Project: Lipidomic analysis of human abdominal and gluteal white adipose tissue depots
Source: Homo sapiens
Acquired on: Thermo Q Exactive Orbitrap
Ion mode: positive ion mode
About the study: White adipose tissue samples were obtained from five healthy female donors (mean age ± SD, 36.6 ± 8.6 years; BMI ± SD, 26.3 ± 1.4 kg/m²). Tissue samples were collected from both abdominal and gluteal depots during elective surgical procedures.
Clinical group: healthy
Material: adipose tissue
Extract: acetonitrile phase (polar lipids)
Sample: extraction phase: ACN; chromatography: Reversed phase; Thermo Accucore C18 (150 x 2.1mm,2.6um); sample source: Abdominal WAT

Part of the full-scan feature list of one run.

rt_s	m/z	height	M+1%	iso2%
192	515.8931	5.2e4	-	-
192	426.8423	5.0e4	-	-
192	453.8618	4.9e4	-	-
192	427.2655	4.8e4	-	-
192	509.8760	4.6e4	-	-
195	363.3110	5.4e5	-	-
195	463.1318	4.9e5	-	-
195	601.4414	1.1e5	-	-
195	334.3319	1.1e5	-	-
195	583.3787	8.4e4	104	-
195	560.4171	8.1e4	-	-
195	379.9173	7.3e4	-	-
195	359.3720	5.8e4	-	-
195	431.8586	5.5e4	-	-
195	299.3508	4.4e4	-	-
198	518.3230	3.2e5	-	-
198	412.3065	2.3e5	-	-
198	384.3112	1.4e5	-	-
198	368.8834	1.0e5	-	-
198	413.2673	8.5e4	-	-
198	477.3592	6.7e4	-	-
198	391.8301	5.7e4	-	-
198	268.2124	5.7e4	-	-
198	667.9819	5.6e4	-	-
198	340.3580	5.4e4	-	-
198	446.3489	5.1e4	-	-
200	289.2742	3.8e5	-	-
200	311.2563	2.1e5	-	-
200	300.8960	1.8e5	-	-
200	352.8982	8.0e4	-	-
200	429.2621	7.4e4	-	-
200	279.1807	6.5e4	-	-
200	266.1733	6.3e4	-	-
200	374.0636	5.0e4	-	-
203	430.3899	5.1e5	-	-
203	454.2930	3.9e5	-	-
203	372.3477	2.2e5	-	-
206	719.3712	5.6e5	-	-
206	411.1725	1.5e5	-	-
206	363.2288	1.3e5	-	-
208	836.5039	5.8e5	53	-
208	839.3733	5.2e5	-	-
208	443.3354	4.0e5	-	-
208	343.2958	3.8e5	-	-
208	785.5449	3.3e5	-	-
208	760.5802	2.9e5	-	-
208	378.3586	1.9e5	-	-
211	480.3095	5.5e5	-	-
211	466.4109	3.1e5	-	-
211	804.6037	1.4e5	-	-
211	346.8809	1.4e5	-	-
211	476.3079	1.3e5	-	-
211	452.3378	1.1e5	-	-
211	388.2550	9.6e4	-	-
211	260.1578	7.7e4	-	-
214	758.4952	5.3e5	-	-
214	421.3528	2.3e5	-	-
214	422.3848	2.0e5	-	-
216	377.3267	5.6e5	22	-
216	682.3646	4.4e5	41	-
216	637.3063	3.5e5	36	-
216	439.8168	7.3e4	-	-
216	395.2890	7.0e4	-	-
219	337.2354	4.5e5	-	-
219	360.3114	3.2e5	-	-
219	286.2745	1.7e5	-	-
219	316.2126	9.5e4	-	-
219	659.2890	9.1e4	-	-
219	414.8684	8.5e4	-	-
219	429.2622	8.1e4	-	-
219	356.3895	7.7e4	-	-
219	882.5695	7.1e4	-	-
219	390.3223	6.3e4	-	-
219	557.4458	5.9e4	-	-
219	376.3265	5.8e4	-	-
219	790.5898	5.3e4	-	-
222	294.8791	1.2e5	-	-
222	558.4014	6.4e4	-	-
222	270.2150	5.7e4	-	-
222	434.7811	5.4e4	-	-
222	554.4187	4.7e4	-	-
224	728.4499	2.8e5	-	-
224	262.8885	1.1e5	-	-
224	351.3307	1.1e5	-	-
224	305.9128	1.1e5	-	-
224	666.4358	8.9e4	-	-
224	371.3276	7.4e4	-	-
224	659.5150	5.9e4	-	-
224	642.4722	5.5e4	-	-
224	686.4976	4.9e4	-	-
224	252.2175	4.6e4	-	-
224	507.1387	4.4e4	-	-
227	311.2952	7.7e4	-	-
227	430.8547	7.6e4	-	-
227	581.4006	6.1e4	-	-
227	342.3739	5.8e4	-	-
227	513.4189	5.8e4	-	-
230	471.4533	5.3e5	31	-
230	506.3619	4.8e5	30	-
230	424.8980	1.7e5	-	-
230	311.2565	1.5e5	-	-
230	362.8666	1.3e5	-	-
230	697.4389	7.9e4	-	-
230	441.8885	7.3e4	-	-
230	483.8434	4.9e4	-	-
230	418.8809	4.6e4	-	-
230	268.1995	4.5e4	-	-
232	547.3175	4.7e5	-	-
232	390.3129	1.9e5	-	-
232	412.2962	1.3e5	-	-
232	313.3664	1.2e5	-	-
232	356.3532	7.9e4	-	-
232	356.2787	4.3e4	-	-
235	510.3569	1.6e5	-	-
235	453.3442	5.6e4	-	-
235	374.8400	4.9e4	-	-
238	418.3174	3.5e5	-	-
238	284.8705	1.6e5	-	-
238	484.4375	1.0e5	-	-
238	420.2775	8.4e4	-	-
238	446.3493	8.1e4	-	-
238	417.8038	5.9e4	-	-
238	499.0800	5.4e4	-	-
238	341.2692	5.1e4	-	-
238	304.1550	5.0e4	-	-
241	464.3155	2.8e5	-	-
241	483.3448	2.7e5	23	-
241	375.3226	2.6e5	-	-
241	443.3531	1.9e5	-	-
241	353.3425	1.1e5	-	-
241	584.4544	9.6e4	-	-
241	432.2816	8.6e4	-	-
241	342.3008	6.7e4	-	-
241	514.3760	6.5e4	89	-
241	463.8033	6.0e4	-	-
241	317.1156	5.8e4	-	-
241	308.2802	5.2e4	-	-
243	457.3514	1.2e5	-	-
243	496.4044	7.9e4	-	-
246	532.3181	5.9e5	-	-
246	286.2298	3.3e5	-	-
246	341.3534	2.5e5	-	-
246	269.2270	2.0e5	-	-
246	650.4412	1.6e5	-	-
246	369.3849	1.4e5	-	-
246	435.3703	1.2e5	-	-
246	733.5202	1.1e5	81	-
246	450.3222	5.2e4	-	-
246	285.2431	5.0e4	-	-
246	431.8591	4.1e4	-	-
249	298.3475	2.9e5	21	-
249	711.5069	1.7e5	90	-
251	428.3749	2.4e5	-	-
251	391.3427	2.4e5	24	-
251	689.4940	2.2e5	88	-
251	440.3151	1.9e5	-	-
254	749.4006	2.2e5	46	-
254	518.3704	1.4e5	-	-
254	523.3257	1.2e5	-	-
254	581.4015	1.0e5	-	-
254	279.1808	5.3e4	-	-
254	682.5996	4.9e4	-	-
254	442.1260	4.8e4	-	-
257	645.4678	3.8e5	68	-
257	667.4807	2.8e5	88	-
257	270.3162	1.1e5	-	-
257	370.3690	5.5e4	-	-
259	376.3197	4.9e5	-	-
259	326.3061	4.6e5	-	-
259	371.1022	4.0e5	-	-
259	354.3374	4.0e5	-	-
259	336.3268	2.3e5	-	-
259	385.3796	9.2e4	-	-
259	453.3440	5.7e4	-	-
262	623.4544	4.5e5	79	-
262	353.3058	1.1e5	-	-
262	398.3637	6.0e4	-	-
262	393.2988	5.8e4	-	-
265	601.4415	5.7e5	66	-
265	392.2658	2.4e5	22	-
265	802.5230	1.8e5	-	-
265	352.2467	1.7e5	-	-
265	427.3902	1.4e5	-	-
265	408.2868	1.2e5	-	-
265	365.3464	6.2e4	-	-
265	674.4135	4.7e4	-	-
267	579.4283	5.3e5	60	-
267	256.2642	2.9e5	-	-
270	557.4150	4.5e5	61	-
270	385.2751	1.3e5	-	-
270	336.1295	5.5e4	-	-
270	265.2169	4.9e4	-	-
273	282.2799	1.4e5	-	-
273	358.1516	4.8e4	-	-
275	535.4020	5.1e5	47	-
275	546.3548	2.9e5	28	-
275	400.3798	1.6e5	-	-
275	324.2176	1.5e5	-	-
275	578.0807	7.4e4	-	-
275	341.2330	5.7e4	-	-
